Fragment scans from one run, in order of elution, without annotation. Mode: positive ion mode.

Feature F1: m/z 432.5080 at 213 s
M/Z	int %
422.6754	9
418.6682	13
418.1634	37
414.1031	12
410.1559	12
409.6523	14
409.1627	11
401.1442	18
394.1555	10
377.1418	12
361.1496	12
359.1512	17
359.1273	19
354.1335	20
345.1306	9
297.1134	12
288.1077	11
287.1345	41
273.1053	10
269.0840	14
244.0960	10
231.0707	13
202.1209	29
179.0442	16
162.0176	33
161.0933	11
159.0782	100
146.0581	52
136.0718	16
130.0443	32
129.0971	20
127.1085	19
120.0769	42
104.0503	31
84.0420	12
76.0192	12

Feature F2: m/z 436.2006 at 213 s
M/Z	int %
361.1710	3
360.1600	3
359.1544	11
290.1351	4
288.1175	3
287.1342	21
272.1247	4
233.0498	7
202.1215	19
186.1265	4
184.1092	4
181.0436	3
179.0427	26
169.0988	3
163.0200	3
162.0169	32
161.0751	4
160.0815	13
159.0783	100
146.0591	5
145.0564	3
144.0036	6
142.0272	3
136.0615	5
130.0463	14
129.0961	4
129.0617	7
127.1081	20
120.0782	7
116.0116	5
110.0650	3
109.0974	6
104.0488	7
86.0931	4
84.0406	8
76.0194	5

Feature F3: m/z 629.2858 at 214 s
M/Z	int %
564.2590	16
436.2043	17
435.1589	18
420.2153	11
407.1636	12
292.1205	32
288.0945	85
274.1472	11
273.1465	17
262.1107	19
260.1527	38
245.1215	15
235.1164	12
234.1173	46
217.1284	16
217.0911	15
207.1069	11
197.1224	15
186.1186	46
184.0691	11
181.0898	12
174.0526	71
155.0763	11
147.0708	100
146.0589	84
136.0713	48
130.0460	75
129.0971	82
120.0771	60
110.0687	11
104.0480	44
101.0676	13
87.0516	24
86.0941	22
84.0413	13
70.0625	14

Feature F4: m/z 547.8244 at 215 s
M/Z	int %
470.2921	11
469.2763	9
460.2321	7
398.2404	12
392.2292	6
308.0866	7
260.1528	17
254.1443	7
253.1580	10
247.1274	6
237.1286	6
228.1295	11
227.0960	6
211.1363	9
201.1190	8
200.1009	12
185.1590	7
183.1452	15
179.0443	7
173.1210	8
169.1258	7
158.0931	7
157.0918	40
147.0704	26
141.0975	6
136.0706	21
130.1010	13
130.0446	11
129.0972	100
129.0594	7
120.0771	25
110.0674	12
102.0512	7
86.0933	28
84.0779	8
72.0798	7

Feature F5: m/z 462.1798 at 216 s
M/Z	int %
389.1455	4
387.1491	8
333.1383	7
289.0429	5
288.0572	5
245.0498	3
243.0378	8
233.0536	7
232.0382	3
231.1178	6
231.0366	21
230.1146	22
213.0897	3
212.1032	4
185.0328	5
181.0515	3
179.0426	23
178.0289	9
177.0275	100
162.0169	30
160.0018	4
155.1014	5
145.0564	8
144.0086	7
142.0280	5
137.0926	8
131.0427	13
130.0454	32
129.0620	3
120.0780	5
116.0126	6
109.0983	7
95.0832	4
92.0134	3
84.0414	7
76.0188	5

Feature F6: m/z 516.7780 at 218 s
M/Z	int %
503.2857	32
485.2737	10
459.2585	11
426.1957	14
390.2003	12
373.1781	18
371.2313	9
361.1767	10
312.1524	18
311.1618	20
304.1218	10
286.1488	20
276.1645	25
270.1745	10
262.1129	12
234.1182	38
219.1286	15
217.0911	10
214.1125	31
213.0814	63
199.1760	10
197.1602	11
197.1215	12
196.0560	17
186.1192	11
185.0879	75
169.1280	28
136.0714	10
129.0982	100
125.0668	20
120.0773	46
110.0667	11
86.0930	31
84.0769	19
72.0783	9
70.0630	18

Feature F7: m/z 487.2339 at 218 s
M/Z	int %
448.1538	4
417.1790	3
353.1512	4
312.1086	4
311.1103	9
275.1192	8
270.1412	5
266.1187	6
258.0953	4
247.1261	4
223.1491	4
211.1399	5
209.0936	4
197.0719	4
187.0968	5
183.1432	13
173.1223	4
169.1292	6
166.0572	5
162.0656	4
155.0880	5
146.0577	4
136.0718	19
129.0979	14
120.0759	12
114.0511	4
111.0710	7
110.0673	100
104.0494	7
93.0423	6
86.0942	13
84.0773	8
70.0639	4

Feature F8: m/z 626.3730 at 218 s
M/Z	int %
626.3762	7
624.0185	25
623.0172	100
622.0167	4
559.0096	3
551.3384	2
541.9979	3
540.9984	9
478.9835	5
477.9807	3
476.9862	2
438.2595	8
416.9660	2
410.2637	3
393.9544	2
326.1826	2
325.1793	8
297.1846	12
249.0916	5
226.1127	2
212.0966	9
211.1378	2
201.1182	2
201.0808	3
199.1032	2
197.1239	3
184.0683	5
155.0762	4
141.0980	2
136.0706	7
129.0964	10
120.0770	11
110.0678	6
86.0937	7
84.0779	3
70.0637	4

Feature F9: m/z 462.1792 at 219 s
M/Z	int %
387.1478	8
379.1482	10
378.1456	6
333.1367	7
306.0702	7
289.0389	4
288.0531	7
245.0527	4
244.0893	38
243.0835	5
243.0351	8
233.0537	5
233.0374	4
231.0348	16
230.1136	17
179.0434	23
178.0326	7
177.0281	100
170.0216	4
169.0959	5
162.0167	35
155.1032	10
149.0333	5
145.0556	7
144.0078	7
142.0290	10
137.0938	7
131.0436	20
130.0450	30
129.0989	8
120.0774	12
116.0119	10
109.0977	9
95.0824	4
86.0939	4
84.0419	11

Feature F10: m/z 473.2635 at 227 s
M/Z	int %
426.1881	7
415.7542	9
390.2017	7
373.2726	18
373.1782	9
312.1508	10
311.1622	17
294.1384	8
286.1468	15
277.1121	11
276.1650	22
262.1140	11
252.1277	5
235.1210	11
234.1197	26
224.1675	7
217.0926	9
214.1121	22
213.0799	30
197.1229	13
196.0534	15
186.1190	8
185.0873	59
169.1291	28
167.0765	7
132.0974	10
130.1016	8
130.0532	5
129.0978	100
125.0664	11
120.0773	28
110.0685	11
88.0347	7
86.0936	23
84.0778	14
70.0629	11

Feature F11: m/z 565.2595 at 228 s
M/Z	int %
497.2000	6
456.2675	4
438.2601	18
436.2079	7
410.2656	19
326.1776	4
325.1795	67
298.1899	10
297.1858	80
288.0934	6
262.1132	4
245.1786	7
235.1102	4
234.1176	6
228.1294	8
213.0999	4
212.0983	100
207.1085	5
199.1749	6
186.1176	8
184.1018	4
174.0524	11
166.0539	4
162.0840	4
155.0774	21
146.0592	13
143.1153	4
136.0716	12
129.0975	30
127.0823	5
120.0773	24
110.0708	6
104.0490	6
87.0524	5
86.0937	9
70.0628	6

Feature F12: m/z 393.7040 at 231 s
M/Z	int %
363.2033	2
328.1574	3
320.1717	3
295.1778	3
294.1724	15
286.1467	2
277.1477	5
276.1620	7
221.1232	16
217.1315	1
199.1034	5
182.0952	3
181.0908	9
177.1034	3
173.1183	2
171.1075	9
166.0829	4
155.0774	2
147.1076	2
130.1008	5
129.0979	51
121.0800	10
120.0771	100
103.0526	6
101.1068	2
84.0775	11
70.0635	8

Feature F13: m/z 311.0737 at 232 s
M/Z	int %
311.0730	18
246.0987	1
245.0978	12
236.0299	1
230.0718	5
218.0184	7
173.0546	10
158.0033	2
157.0754	4
157.0437	5
157.0106	2
156.0722	100
156.0073	37
155.0629	5
154.0565	11
141.0495	4
127.0455	3
126.0612	1
124.0471	2
110.0558	2
109.0453	3
108.0411	32
92.0471	9

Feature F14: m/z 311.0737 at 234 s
M/Z	int %
311.0763	16
251.0988	3
245.0968	15
230.0742	6
227.1120	4
218.0175	9
173.0530	8
157.0767	5
156.9975	3
156.0722	100
156.0062	35
155.0636	11
154.0556	12
141.0493	4
127.0445	5
124.0468	3
108.0408	32
92.0469	8

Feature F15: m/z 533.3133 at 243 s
M/Z	int %
518.2115	15
502.2446	8
482.2692	7
481.2715	19
480.2672	80
464.2544	6
463.2610	25
462.2572	76
450.2568	5
356.2621	16
355.2554	44
338.2499	22
337.2440	70
320.2403	6
319.2351	14
309.2502	6
300.1196	8
288.1182	5
241.1488	5
227.1387	5
223.1410	5
213.1584	7
208.0579	12
199.1439	14
197.1274	6
175.1442	11
173.1292	9
161.1284	19
159.1120	17
148.0002	36
147.1110	14
145.0977	5
128.0131	7
126.0183	100
109.0980	5
107.0806	5

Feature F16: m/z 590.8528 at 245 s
M/Z	int %
588.2419	10
573.2469	4
572.2335	4
570.2247	28
554.2330	11
553.2173	7
552.2162	38
467.2309	5
466.2210	12
380.1358	4
345.1514	4
344.1578	32
343.1569	100
316.1427	5
226.1152	4
221.1345	4
211.1390	5
197.1237	4
184.0676	11
183.1409	4
177.1074	4
155.0779	6
136.0712	6
133.0831	12
130.0477	4
129.0975	16
120.0754	9
110.0690	4
86.0927	9
84.0791	4
72.0786	4
70.0622	5

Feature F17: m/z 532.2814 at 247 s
M/Z	int %
496.2599	5
480.2521	7
479.2553	32
478.2510	100
461.2464	6
460.2409	22
353.2396	7
350.1330	8
336.2307	6
335.2287	22
325.2441	7
308.2370	8
307.2344	27
293.2173	5
283.2329	5
281.2177	7
262.0683	5
254.1946	6
253.1880	18
227.1734	7
225.1210	6
224.0527	13
215.1376	5
213.1579	14
211.1420	5
206.0425	5
201.1584	5
199.1434	13
197.1269	14
173.1270	4
171.1115	7
161.1271	5
159.1121	9
147.1127	5
145.0964	8
126.0174	36

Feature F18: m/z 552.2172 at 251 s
M/Z	int %
552.2166	100
538.2426	3
536.2132	2
534.2068	5
520.2256	3
506.2218	2
155.0782	2
120.0762	2
86.0947	2

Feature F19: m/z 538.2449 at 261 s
M/Z	int %
538.2495	26
536.2263	56
521.2610	9
520.2576	28
519.2192	9
518.2126	27
503.2521	12
502.2499	49
501.2090	17
500.2064	39
486.2396	6
485.2448	23
484.2402	65
481.2314	7
465.2584	12
464.2601	48
463.2611	32
462.2581	67
414.2670	12
413.2584	43
396.2507	9
395.2470	31
377.2389	7
359.2293	7
339.2530	10
338.2491	18
337.2454	41
319.2361	16
227.1370	9
213.1586	5
209.1304	6
208.0599	9
199.1425	8
147.9998	100
133.0816	5
126.0181	18

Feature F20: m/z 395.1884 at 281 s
M/Z	int %
395.1889	3
273.1251	13
272.1220	100
271.1140	76
270.1081	3
257.0964	2
255.0840	2
254.1125	6
227.1206	4
226.1170	17
213.1048	4
212.1021	11
199.0895	1
198.0876	6
197.0792	1
196.1052	2
150.0877	2
125.0725	1
124.0725	4
121.0859	2
120.0781	3

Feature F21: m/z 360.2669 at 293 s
M/Z	int %
360.2680	100
181.1513	6
163.1451	7
162.1121	8
145.0468	16
144.0987	18
107.0853	5
97.0983	5
95.0825	8
85.0258	85

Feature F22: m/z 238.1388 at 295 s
M/Z	int %
238.1386	9
180.1284	1
179.1208	8
178.1185	100
162.0886	2
150.1240	5
150.0837	1
149.0774	4
148.1116	1
148.0719	15
137.1099	3
137.0931	2
136.1076	25
135.1025	3
122.0927	2
121.0848	2
120.0831	1
119.0819	6
117.0668	1
109.0622	6
108.0769	2
94.0626	2
91.0491	1

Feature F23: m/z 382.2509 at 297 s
M/Z	int %
382.2538	26
233.1189	10
232.1136	100
173.0387	10
161.1293	7
149.0034	5
144.0971	10
135.1127	7
119.0889	5
105.0667	6
95.0808	8
91.0526	7
85.0248	18

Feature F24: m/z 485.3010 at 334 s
M/Z	int %
485.3021	100
483.2846	18
246.1815	6

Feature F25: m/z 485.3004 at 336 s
M/Z	int %
485.3029	100
483.2843	23
482.2656	5
343.2585	5
149.1265	5

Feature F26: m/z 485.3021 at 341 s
M/Z	int %
485.3011	100
483.2895	15
482.2728	4

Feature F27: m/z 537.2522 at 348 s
M/Z	int %
415.2061	5
282.1391	1
281.1310	5
147.0624	3
136.0810	3
135.0772	46
133.0604	3
129.0545	4
124.0550	8
123.0525	100
120.0864	9
119.0828	75
117.0670	2
111.0437	2
107.0831	7
99.0421	1
91.0511	1

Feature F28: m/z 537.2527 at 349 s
M/Z	int %
476.2265	3
415.2044	2
281.1316	4
147.0632	4
136.0803	3
135.0769	43
129.0529	5
124.0571	7
123.0523	100
120.0862	11
119.0834	84
111.0407	3
107.0842	4
91.0517	2

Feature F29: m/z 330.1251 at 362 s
M/Z	int %
316.9878	6
298.9777	6
228.9733	5
210.9612	5
192.9584	4
190.9591	18
172.9494	19
165.0886	5
154.9377	30
150.0579	9
149.0567	100
136.9281	31
135.1163	3
118.9205	4
117.0689	4
107.0839	4
105.0313	16
95.0838	5
91.0515	3
79.0528	4

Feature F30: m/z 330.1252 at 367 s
M/Z	int %
316.9907	23
298.9763	9
295.2221	19
280.9706	7
278.2142	9
277.2123	10
256.9716	7
255.0350	12
246.9859	14
237.0225	19
228.9761	43
219.0128	4
214.9614	8
210.9647	40
208.9736	8
192.9528	13
190.9608	47
172.9492	66
154.9387	81
136.9282	100
135.1154	8
133.0975	9
119.0829	5
118.9153	8
109.1013	6
107.0846	9
105.0677	6
95.0833	8
93.0654	7
81.0680	13
81.0320	4
79.0542	5

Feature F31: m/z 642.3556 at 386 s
M/Z	int %
642.3483	2
624.3458	2
607.3412	2
606.3350	9
589.3200	1
588.3214	5
570.3122	2
560.3203	2
559.3148	12
558.3148	36
542.3146	1
541.3076	3
540.3044	15
449.1920	2
341.2933	3
340.2883	22
339.2854	100
313.2713	2
295.0735	2
294.0717	10
276.0597	3
250.0442	1
220.0345	9
207.1021	1
206.0987	9
189.0943	5
188.0891	38
170.0794	6
153.0708	3
152.0676	16
140.0667	5
134.0591	3
124.0746	2
123.0598	1
122.0578	8
106.0635	2

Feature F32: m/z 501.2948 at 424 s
M/Z	int %
495.2349	6
478.2266	5
477.2260	14
462.2636	20
461.2622	100
451.2067	6
443.2529	13
433.1969	14
381.2962	7
357.2262	4
342.3068	11
341.3046	38
308.9461	4
195.0011	16

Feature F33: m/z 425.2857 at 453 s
M/Z	int %
425.2862	100
365.1912	15
355.2122	4
311.2932	15
281.1342	7
123.1154	4

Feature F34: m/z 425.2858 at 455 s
M/Z	int %
425.2853	100
423.3092	12
355.2148	30
339.2160	10
337.2032	14
313.2787	11
311.2933	42

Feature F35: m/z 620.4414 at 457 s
M/Z	int %
620.4406	40
602.0203	3
559.0118	4
558.0134	35
541.0062	14
540.0029	100
519.9905	2
495.9960	3
494.0054	5
478.9773	5
477.9868	43
475.9918	23
457.9828	5
455.9841	24
416.9554	4
415.9688	15
413.9746	13
395.9639	7
393.9674	29
391.9745	4
373.9622	4
353.9516	5
352.9448	5
351.9593	12
349.9695	3
336.9414	3
333.9536	5
331.9500	9
329.9571	4
311.9466	5
309.9622	2
291.9383	4
290.9240	4
289.9450	5
287.9490	3
269.9355	4

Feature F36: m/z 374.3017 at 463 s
M/Z	int %
374.3015	100
372.2492	11
120.0778	5

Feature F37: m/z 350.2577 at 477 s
M/Z	int %
333.2199	3
332.2209	18
331.2156	100
315.2141	3
314.2720	7
314.2078	7
313.2722	25
313.2044	56
295.1938	16
257.2447	5
239.2362	9
223.0463	19
167.0200	17
149.0112	23
136.0593	5
132.0046	3
131.0006	29
121.0321	5
117.0724	3
112.9918	5
112.0268	15
109.1001	13
107.0841	3
95.0839	12
93.0188	4
91.0533	3
85.1000	6
83.0846	3
81.0679	4

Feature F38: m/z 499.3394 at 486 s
M/Z	int %
499.3396	100
497.3551	9
497.2751	8
355.2049	7
338.2038	6
337.1974	8
119.0853	6

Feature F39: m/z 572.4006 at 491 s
M/Z	int %
570.4686	46
569.3846	5
563.3752	6
505.3331	9
447.2963	17
389.2550	13
371.2515	5
331.2093	5
312.3001	19
311.2934	100
216.1309	10
215.1265	75
117.0903	11
115.0749	10

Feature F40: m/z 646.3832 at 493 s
M/Z	int %
391.2260	3
367.2218	7
327.2274	3
326.2190	23
325.2151	95
269.1559	3
262.1497	7
261.1469	42
218.1267	27
217.1217	100
177.0882	3
175.1103	7
162.0645	3
161.0589	26

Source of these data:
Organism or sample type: Mus musculus
Acquired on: impact
Method: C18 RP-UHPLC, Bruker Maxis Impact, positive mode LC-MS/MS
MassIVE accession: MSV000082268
